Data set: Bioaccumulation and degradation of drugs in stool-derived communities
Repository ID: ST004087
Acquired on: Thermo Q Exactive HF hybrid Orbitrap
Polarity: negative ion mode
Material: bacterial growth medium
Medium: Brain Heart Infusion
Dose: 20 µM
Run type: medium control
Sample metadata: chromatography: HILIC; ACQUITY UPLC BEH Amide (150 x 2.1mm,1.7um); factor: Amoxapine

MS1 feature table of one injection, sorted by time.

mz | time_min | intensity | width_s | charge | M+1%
457.157 | 2.69 | 1.7e5 | 2 | - | -
421.183 | 2.70 | 1.3e6 | 3 | - | -
315.168 | 2.70 | 1.2e6 | 5 | - | -
526.216 | 2.70 | 1.1e6 | 2 | - | -
292.140 | 2.70 | 3.8e5 | 4 | - | -
289.141 | 2.70 | 3.4e5 | 7 | - | -
495.258 | 2.70 | 3.4e5 | 2 | - | -
359.108 | 2.70 | 2.1e5 | 3 | - | -
344.055 | 2.70 | 2.0e5 | 2 | - | -
145.923 | 2.70 | 1.5e5 | 3 | - | -
484.242 | 2.70 | 1.4e6 | 2 | 1 | 31
435.189 | 2.70 | 1.2e6 | 3 | 1 | 26
226.039 | 2.70 | 1.1e6 | 3 | - | -
298.114 | 2.70 | 9.1e5 | 2 | - | -
267.099 | 2.70 | 8.4e5 | 4 | - | -
373.173 | 2.70 | 8.0e5 | 3 | - | -
259.091 | 2.70 | 7.4e5 | 2 | - | -
753.380 | 2.70 | 7.3e5 | 2 | 1 | 46
476.152 | 2.70 | 5.8e5 | 4 | - | -
186.038 | 2.70 | 5.2e5 | 3 | - | -
191.003 | 2.70 | 4.0e5 | 2 | - | -
210.992 | 2.70 | 3.4e5 | 2 | - | -
202.997 | 2.70 | 2.8e5 | 4 | - | -
206.067 | 2.70 | 2.6e5 | 2 | - | -
155.975 | 2.70 | 2.6e5 | 2 | - | -
396.054 | 2.70 | 2.4e5 | 2 | - | -
378.134 | 2.70 | 2.0e5 | 3 | - | -
563.249 | 2.70 | 1.9e5 | 3 | - | -
206.049 | 2.70 | 1.7e5 | 3 | - | -
229.937 | 2.70 | 1.7e5 | 8 | - | -
271.057 | 2.70 | 1.3e5 | 2 | - | -
170.990 | 2.71 | 1.4e6 | 2 | - | -
309.109 | 2.71 | 1.3e6 | 2 | 1 | 17
256.130 | 2.71 | 1.1e6 | 3 | - | -
72.008 | 2.71 | 9.3e5 | 2 | - | -
379.173 | 2.71 | 7.0e5 | 4 | - | -
171.077 | 2.71 | 6.6e5 | 2 | - | -
331.162 | 2.71 | 5.7e5 | 5 | - | -
317.136 | 2.71 | 3.8e5 | 2 | - | -
375.189 | 2.71 | 3.4e5 | 5 | - | -
119.047 | 2.71 | 3.2e5 | 2 | - | -
663.301 | 2.71 | 2.9e5 | 2 | - | -
61.278 | 2.71 | 2.9e5 | 2 | - | -
61.279 | 2.71 | 2.9e5 | 2 | - | -
201.099 | 2.71 | 2.7e5 | 2 | - | -
216.051 | 2.71 | 2.5e5 | 2 | - | -
246.111 | 2.71 | 2.4e5 | 5 | - | -
389.205 | 2.71 | 2.3e5 | 4 | - | -
276.102 | 2.71 | 2.3e5 | 2 | - | -
260.114 | 2.71 | 2.2e5 | 2 | - | -
258.979 | 2.71 | 2.1e5 | 2 | - | -
313.152 | 2.71 | 2.0e5 | 2 | - | -
217.976 | 2.71 | 2.0e5 | 2 | - | -
300.084 | 2.71 | 1.8e5 | 3 | - | -
115.039 | 2.71 | 1.6e5 | 6 | - | -
628.311 | 2.72 | 9.8e5 | 3 | 1 | 36
182.057 | 2.72 | 7.7e5 | 2 | - | -
140.966 | 2.72 | 4.2e5 | 2 | - | -
347.166 | 2.72 | 4.1e5 | 6 | - | -
417.200 | 2.72 | 3.7e5 | 8 | - | -
185.006 | 2.72 | 3.1e5 | 2 | - | -
266.078 | 2.72 | 2.5e5 | 2 | - | -
275.125 | 2.72 | 2.3e5 | 7 | - | -
200.056 | 2.72 | 2.0e5 | 8 | - | -
380.147 | 2.72 | 1.9e5 | 3 | - | -
115.087 | 2.72 | 1.8e5 | 2 | - | -
79.956 | 2.72 | 1.6e5 | 2 | - | -
542.163 | 2.72 | 1.6e5 | 3 | - | -
613.267 | 2.73 | 1.2e6 | 3 | 1 | 38
369.043 | 2.73 | 1.2e6 | 3 | 1 | 19
295.094 | 2.73 | 1.1e6 | 3 | 1 | 18
294.110 | 2.73 | 2.9e5 | 2 | - | -
459.210 | 2.73 | 2.6e5 | 4 | - | -
357.178 | 2.73 | 2.2e5 | 3 | - | -
372.105 | 2.73 | 2.2e5 | 5 | - | -
334.108 | 2.73 | 1.5e5 | 3 | - | -
288.120 | 2.73 | 7.7e5 | 2 | - | -
811.423 | 2.73 | 7.5e5 | 3 | 1 | 40
163.024 | 2.73 | 6.8e5 | 3 | - | -
385.137 | 2.73 | 5.7e5 | 3 | - | -
607.214 | 2.73 | 4.5e5 | 3 | 1 | 29
407.168 | 2.73 | 4.0e5 | 6 | - | -
428.215 | 2.73 | 4.0e5 | 3 | - | -
569.295 | 2.73 | 3.9e5 | 2 | - | -
366.131 | 2.73 | 3.3e5 | 3 | - | -
456.210 | 2.73 | 3.0e5 | 3 | - | -
263.107 | 2.73 | 3.0e5 | 2 | - | -
321.049 | 2.73 | 2.5e5 | 3 | - | -
383.168 | 2.73 | 2.3e5 | 2 | - | -
448.242 | 2.73 | 1.8e5 | 2 | - | -
303.029 | 2.73 | 1.6e5 | 2 | - | -
489.203 | 2.74 | 1.0e6 | 2 | 1 | 23
422.178 | 2.74 | 5.2e5 | 2 | - | -
357.251 | 2.74 | 4.2e5 | 3 | - | -
866.391 | 2.74 | 3.9e5 | 2 | - | -
188.056 | 2.74 | 3.8e5 | 2 | - | -
336.121 | 2.74 | 3.8e5 | 2 | - | -
514.252 | 2.74 | 3.2e5 | 3 | - | -
660.312 | 2.74 | 3.1e5 | 3 | 1 | 38
410.106 | 2.74 | 3.1e5 | 2 | - | -
